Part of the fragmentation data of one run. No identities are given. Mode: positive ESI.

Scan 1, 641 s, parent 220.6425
Peak m/z = 55.0541 56.9648 67.0539 79.0541 81.0695 91.0542 95.0851 105.0695 107.0856 119.0852
intensity = 560 1000 487 419 559 646 651 706 352 381

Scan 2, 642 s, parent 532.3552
Peak m/z = 81.0695 91.0547 93.0699 95.0853 107.0854 109.1011 119.0851 128.0621 129.0696 133.1008
intensity = 591 565 602 818 623 1000 654 663 562 604

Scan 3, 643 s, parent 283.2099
Peak m/z = 55.0541 67.0543 79.0541 91.0536 105.0697 117.0697 128.0618 129.0694 131.0853 141.0697
intensity = 421 417 358 1000 480 419 384 520 335 312

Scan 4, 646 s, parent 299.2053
Peak m/z = 55.0177 55.0542 89.0381 91.0538 115.0540 128.0619 129.0689 141.0695 153.0694 165.0695
intensity = 283 1000 194 482 489 669 241 357 256 186

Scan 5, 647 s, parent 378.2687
Peak m/z = 55.0178 55.0542 67.0541 83.0851 91.0538 93.0696 115.0542 128.0617 129.0692 141.0694
intensity = 441 1000 224 460 520 222 307 389 292 281

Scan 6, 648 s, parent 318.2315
Peak m/z = 55.0536 91.0538 93.0692 97.0645 98.9752 119.0857 125.0596 153.0065 165.0902 183.1010
intensity = 663 596 802 585 694 774 1000 841 894 735

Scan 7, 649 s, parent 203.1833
Peak m/z = 55.0542 67.0539 79.0537 81.0695 91.0539 105.0696 117.0695 119.0853 131.0853 145.1010
intensity = 280 259 384 375 855 1000 326 456 252 509

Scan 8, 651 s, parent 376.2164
Peak m/z = 55.0545 57.0700 67.0541 81.0698 91.0534 93.0699 95.0863 105.0697 119.0847 129.0684
intensity = 936 718 946 854 825 958 695 1000 941 923

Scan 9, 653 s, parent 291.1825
Peak m/z = 69.0693 81.0698 93.0694 95.0851 105.0693 107.0852 109.1008 119.0850 121.1010 135.1161
intensity = 488 491 609 1000 542 801 658 553 640 606

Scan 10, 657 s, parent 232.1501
Peak m/z = 55.0540 56.9653 69.0699 81.0693 91.0538 93.0691 95.0858 105.0696 107.0850 119.0855
intensity = 474 498 468 836 1000 578 649 587 482 697

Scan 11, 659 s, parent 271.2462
Peak m/z = 55.0543 81.0695 93.0694 95.0856 105.0695 107.0853 119.0851 159.1165 167.0728 180.0804
intensity = 266 257 231 260 262 283 312 290 379 1000

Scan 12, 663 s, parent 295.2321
Peak m/z = 55.0540 67.0539 69.0694 79.0540 81.0331 81.0698 91.0535 93.0693 95.0851 105.0695
intensity = 920 612 583 581 1000 877 766 533 452 486

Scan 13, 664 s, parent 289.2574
Peak m/z = 67.0533 81.0687 91.0546 93.0691 95.0854 105.0695 107.0847 119.0851 180.0799 181.0839
intensity = 105 156 193 127 145 163 148 127 1000 211

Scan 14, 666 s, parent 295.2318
Peak m/z = 53.0383 55.0542 67.0539 69.0697 79.0540 81.0331 81.0696 93.0699 109.0643 137.0597
intensity = 499 826 617 470 422 1000 942 507 368 783

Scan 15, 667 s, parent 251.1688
Peak m/z = 59.0487 79.0543 81.0694 91.0541 93.0697 105.0699 107.0850 119.0850 131.0856 133.1009
intensity = 386 377 569 640 549 1000 542 618 361 402

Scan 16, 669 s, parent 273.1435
Peak m/z = 79.0541 91.0540 106.0652 107.0855 154.0652 166.0647 167.0727 168.0772 180.0805 181.0840
intensity = 38 37 98 44 43 38 439 71 1000 150

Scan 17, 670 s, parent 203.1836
Peak m/z = 55.0541 67.0537 79.0542 81.0695 91.0539 93.0699 105.0696 117.0696 119.0855 145.1005
intensity = 202 188 218 216 607 179 1000 214 325 239

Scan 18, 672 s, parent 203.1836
Peak m/z = 55.0542 67.0540 79.0539 81.0696 91.0538 93.0696 105.0697 117.0695 119.0854 133.1008
intensity = 175 199 262 168 613 147 1000 230 332 146

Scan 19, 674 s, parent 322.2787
Peak m/z = 55.0541 79.0547 81.0697 91.0548 93.0702 95.0853 105.0696 109.1008 117.0698 121.1007
intensity = 1000 471 777 454 646 883 559 439 497 449

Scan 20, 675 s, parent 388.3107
Peak m/z = 95.0850 105.0701 107.0850 119.0863 121.1009 133.1009 159.1165 175.1479 189.1639 235.1679
intensity = 720 628 646 608 894 666 711 1000 617 709

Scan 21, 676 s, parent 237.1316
Peak m/z = 67.0534 79.0532 81.0697 91.0540 105.0699 115.0545 119.0855 128.0617 139.0547 141.0699
intensity = 429 485 359 1000 509 561 358 590 635 412

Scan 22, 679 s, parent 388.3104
Peak m/z = 95.0852 119.0852 121.1009 133.1010 149.1323 159.1165 175.1479 189.1635 217.1582 235.1685
intensity = 531 343 722 446 375 340 1000 517 527 991

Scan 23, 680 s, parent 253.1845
Peak m/z = 79.0539 81.0695 91.0540 93.0696 95.0853 105.0697 107.0852 119.0852 121.1010 133.1009
intensity = 595 1000 505 898 508 592 758 639 358 478

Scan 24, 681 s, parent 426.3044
Peak m/z = 67.0533 81.0698 93.0694 95.0852 105.0699 107.0850 109.1012 119.0859 121.1012 311.2935
intensity = 402 1000 502 928 296 520 489 296 298 769

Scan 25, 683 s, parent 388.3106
Peak m/z = 95.0854 119.0855 121.1010 133.1010 149.1319 159.1163 175.1480 189.1637 217.1581 235.1686
intensity = 427 323 647 482 339 452 1000 447 449 953

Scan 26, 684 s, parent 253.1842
Peak m/z = 79.0540 81.0695 85.0643 91.0537 93.0695 95.0852 105.0696 107.0852 119.0853 133.1010
intensity = 496 1000 417 542 821 564 733 890 735 459

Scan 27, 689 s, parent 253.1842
Peak m/z = 79.0536 81.0694 91.0539 93.0697 95.0850 105.0696 107.0855 119.0854 121.1011 133.1008
intensity = 535 1000 818 792 536 826 987 774 398 546

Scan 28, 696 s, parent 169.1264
Peak m/z = 56.9645 71.9512 84.9587 91.0550 93.0569 120.9806 125.9837 128.0625 138.9908 141.0694
intensity = 518 361 273 356 340 313 431 633 1000 465

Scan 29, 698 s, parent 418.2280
Peak m/z = 55.0545 57.0699 95.0851 105.0693 107.0854 129.0698 131.0846 149.0954 159.0798 171.1379
intensity = 143 360 112 123 134 96 102 134 104 1000

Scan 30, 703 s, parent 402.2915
Peak m/z = 57.0694 59.0490 121.1014 123.0806 149.0951 171.1381 191.1071 209.1172 249.1484 267.1582
intensity = 292 256 211 208 182 833 230 1000 234 159

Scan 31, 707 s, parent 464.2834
Peak m/z = 93.0699 170.0718 183.0798 225.1265 226.1302 239.1063 257.1162 277.1577 387.2311 388.2325
intensity = 193 185 160 1000 216 234 612 394 816 292

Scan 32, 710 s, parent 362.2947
Peak m/z = 91.0544 93.0690 95.0853 105.0686 107.0850 109.1009 123.0803 147.1187 151.1127 209.1532
intensity = 538 705 790 415 429 1000 595 383 425 579

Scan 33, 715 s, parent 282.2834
Peak m/z = 55.0542 57.0699 67.0541 69.0697 81.0698 83.0844 86.0596 91.0540 93.0691 95.0853
intensity = 1000 497 214 916 218 327 210 258 256 323

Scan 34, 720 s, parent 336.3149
Peak m/z = 45.0336 55.0545 57.0698 81.0693 83.0848 89.0594 93.0699 95.0854 107.0852 151.0968
intensity = 1000 80 175 80 72 423 86 99 71 163

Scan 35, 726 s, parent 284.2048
Peak m/z = 55.0540 57.0696 69.0702 81.0713 93.0695 95.0859 157.0888 171.1154 180.0805 184.1111
intensity = 133 58 81 50 107 51 53 41 1000 43

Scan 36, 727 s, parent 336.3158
Peak m/z = 45.0337 55.0540 57.0694 69.0699 81.0705 83.0849 89.0599 93.0692 95.0849 121.1000
intensity = 1000 292 307 309 235 265 315 237 284 208

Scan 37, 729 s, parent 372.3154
Peak m/z = 85.0644 105.0697 107.0852 119.0852 133.1012 145.1013 159.1167 161.1324 201.1629 219.1732
intensity = 249 370 209 499 246 245 589 1000 276 205

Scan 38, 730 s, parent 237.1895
Peak m/z = 79.0540 91.0540 105.0700 115.0541 119.0855 128.0618 141.0700 152.0616 153.0692 165.0697
intensity = 307 997 459 650 335 1000 372 353 461 241

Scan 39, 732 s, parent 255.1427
Peak m/z = 45.0338 55.0544 57.0698 67.0537 69.0694 79.0540 81.0701 91.0545 93.0701 107.0859
intensity = 1000 466 622 789 539 498 408 819 820 726

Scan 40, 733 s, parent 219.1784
Peak m/z = 55.0538 79.0545 81.0691 91.0539 105.0699 107.0865 119.0855 131.0856 178.0770 191.0847
intensity = 359 352 411 886 1000 345 352 308 540 289

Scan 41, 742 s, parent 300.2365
Peak m/z = 55.0544 67.0538 91.0540 115.0541 120.0442 128.0621 129.0697 141.0702 153.0688 172.0750
intensity = 1000 391 504 424 235 712 336 361 372 762

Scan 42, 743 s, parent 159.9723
Peak m/z = 55.9349 56.0498 58.0638 70.0654 89.0373 91.0531 108.9578 115.0537 116.0628 126.9686
intensity = 156 135 198 403 136 437 1000 216 181 538

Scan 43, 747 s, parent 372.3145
Peak m/z = 59.0489 93.0695 105.0694 107.0853 109.1009 119.0853 121.1011 145.1010 159.1164 161.1320
intensity = 383 834 339 517 564 477 471 375 515 1000

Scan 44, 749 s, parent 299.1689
Peak m/z = 55.0543 79.0547 89.0383 91.0538 115.0538 128.0612 141.0698 153.0698 198.0911 242.1530
intensity = 1000 227 319 519 441 619 352 298 604 249

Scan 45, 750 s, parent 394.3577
Peak m/z = 45.0334 57.0700 87.0434 89.0594 90.0630 107.0707 118.0872 133.0870 151.0969 195.1223
intensity = 637 83 49 1000 45 175 75 189 53 131

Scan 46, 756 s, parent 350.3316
Peak m/z = 45.0337 57.0700 59.0491 81.0696 89.0596 90.0620 93.0696 105.0682 107.0712 135.0803
intensity = 1000 339 300 148 911 100 138 121 111 113

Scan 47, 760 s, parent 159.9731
Peak m/z = 46.0279 53.0395 70.0646 88.0757 90.9480 91.0548 108.9584 115.0556 126.9683 131.9737
intensity = 136 161 269 191 181 200 1000 167 466 182

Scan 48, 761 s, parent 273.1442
Peak m/z = 79.0545 106.0637 154.0645 166.0656 167.0728 168.0766 169.0876 180.0804 181.0839 182.0866
intensity = 23 46 44 26 338 59 24 1000 141 27

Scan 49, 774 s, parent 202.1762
Peak m/z = 55.0541 67.0537 79.0534 91.0537 105.0693 108.9578 126.9682 128.0617 131.9740 149.9846
intensity = 242 282 271 502 1000 282 275 233 310 468

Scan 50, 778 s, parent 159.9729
Peak m/z = 45.0328 55.9336 70.0652 90.9464 108.9582 118.9401 124.9522 125.9585 126.9689 149.9861
intensity = 252 250 189 127 1000 97 119 203 875 107

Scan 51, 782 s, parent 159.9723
Peak m/z = 45.0528 55.9356 56.9417 60.0435 70.0649 90.9461 108.9576 115.0535 124.9532 126.9683
intensity = 184 172 200 208 136 223 945 269 174 1000

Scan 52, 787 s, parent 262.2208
Peak m/z = 58.0642 95.0848 105.0694 109.1023 119.0848 121.1008 133.1003 147.1154 161.1317 168.0763
intensity = 341 246 619 208 1000 515 324 253 298 215

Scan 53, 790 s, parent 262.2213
Peak m/z = 58.0650 67.0532 105.0696 107.0844 109.1021 119.0851 121.1009 145.0995 161.1316 168.0773
intensity = 704 256 390 330 254 1000 461 278 349 298

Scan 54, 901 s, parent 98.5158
Peak m/z = 53.9388 54.9380 55.9342 56.0479 57.0428 57.9351 58.0287 72.9368 81.9373 90.9468
intensity = 73 58 1000 40 35 158 160 50 41 197

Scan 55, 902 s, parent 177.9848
Peak m/z = 55.9340 91.0543 103.0545 107.0715 108.0812 108.9582 120.0802 124.9729 134.0982 146.0947
intensity = 159 1000 151 138 203 218 245 199 151 157

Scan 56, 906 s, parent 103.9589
Peak m/z = 51.0222 53.0131 55.9344 58.0649 59.0598 62.9293 64.9272 80.9389 98.9490 100.9471
intensity = 130 112 94 1000 133 888 260 125 535 327

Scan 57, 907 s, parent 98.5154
Peak m/z = 53.9391 55.9345 56.0491 57.0450 57.0584 57.9354 59.0602 72.9364 81.0454 90.9468
intensity = 68 1000 86 95 56 62 498 97 63 178

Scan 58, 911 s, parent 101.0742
Peak m/z = 55.9342 56.9346 56.9643 57.9352 58.0650 59.0603 62.9283 89.9652 90.9460 98.9507
intensity = 1000 62 56 117 123 448 97 50 202 54

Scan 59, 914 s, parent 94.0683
Peak m/z = 50.0151 51.0229 52.0307 53.0023 53.0387 65.0392 66.0460 78.0332 79.0408 94.0648
intensity = 178 1000 956 173 456 179 143 258 150 320

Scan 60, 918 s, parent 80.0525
Peak m/z = 50.0149 51.0230 52.0182 53.0385 54.0386 54.9365 55.9341 56.9645 57.9341 80.0491
intensity = 114 546 68 1000 61 95 500 214 183 635

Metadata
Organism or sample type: Psiadia lucida
Study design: Dereplication of metabolites from the Madagascar endemic plant Psiadia lucida using LC-MS/MS and molecular networking. Extracts made with different solvents (hexane, methanol) were analysed, with MS/MS at different collision energies.
Preparation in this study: Plant extracts in hexane or methanol; LC-MS/MS with collision energies of 20 and 40 eV; different injection volumes.
This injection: extract: methanol extract
Study: LC-MS/MS analysis of Psiadia lucida from Madagascar
Accession: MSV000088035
